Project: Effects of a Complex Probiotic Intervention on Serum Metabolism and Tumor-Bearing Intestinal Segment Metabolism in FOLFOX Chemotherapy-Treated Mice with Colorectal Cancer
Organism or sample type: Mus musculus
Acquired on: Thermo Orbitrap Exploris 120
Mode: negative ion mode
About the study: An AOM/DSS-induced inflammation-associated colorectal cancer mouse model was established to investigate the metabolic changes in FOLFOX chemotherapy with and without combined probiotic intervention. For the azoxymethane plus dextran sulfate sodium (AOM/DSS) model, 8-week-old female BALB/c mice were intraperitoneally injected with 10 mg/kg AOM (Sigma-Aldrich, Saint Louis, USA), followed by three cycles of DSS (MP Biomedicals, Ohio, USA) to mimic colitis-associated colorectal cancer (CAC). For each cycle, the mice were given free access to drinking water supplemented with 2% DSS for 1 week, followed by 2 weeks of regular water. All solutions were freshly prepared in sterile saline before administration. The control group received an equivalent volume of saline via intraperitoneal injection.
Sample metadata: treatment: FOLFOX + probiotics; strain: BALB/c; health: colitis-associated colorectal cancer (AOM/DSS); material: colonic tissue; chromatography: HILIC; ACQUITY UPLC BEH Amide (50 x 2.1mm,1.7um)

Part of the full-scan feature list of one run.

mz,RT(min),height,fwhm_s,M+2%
196.985,0.50,2.2e5,6,-
515.193,0.50,2.1e5,3,-
343.991,0.50,2.0e5,3,-
353.221,0.50,1.8e5,3,-
229.180,0.50,1.7e5,3,-
156.990,0.51,1.3e6,10,-
109.040,0.51,9.7e5,17,-
296.007,0.51,9.1e5,3,-
168.102,0.51,8.5e5,3,-
217.970,0.51,3.1e5,5,-
423.235,0.51,2.4e5,3,-
496.271,0.51,2.2e5,5,-
185.986,0.51,1.5e5,4,-
174.055,0.52,1.3e6,3,-
106.041,0.52,1.1e6,11,-
538.081,0.52,9.7e5,3,-
175.024,0.52,8.2e5,3,-
217.002,0.52,6.4e5,9,-
904.562,0.52,3.4e5,3,-
207.050,0.53,1.0e6,5,-
187.133,0.53,8.4e5,6,-
381.030,0.53,5.1e5,5,-
185.117,0.53,4.2e5,7,-
315.253,0.53,3.4e5,4,-
114.055,0.53,1.7e5,7,-
226.995,0.54,9.6e5,4,-
124.971,0.54,9.5e5,39,-
970.561,0.54,7.6e5,11,-
228.992,0.54,2.9e5,7,-
286.040,0.54,2.8e5,7,-
497.165,0.54,2.4e5,3,-
475.198,0.54,2.3e5,5,-
203.103,0.54,1.7e5,3,-
998.593,0.55,1.3e6,4,27
944.608,0.55,1.3e6,2,-
226.011,0.55,1.3e6,5,-
302.062,0.55,8.4e5,3,-
193.022,0.55,7.0e5,3,-
285.035,0.55,6.2e5,3,-
980.580,0.55,5.6e5,5,-
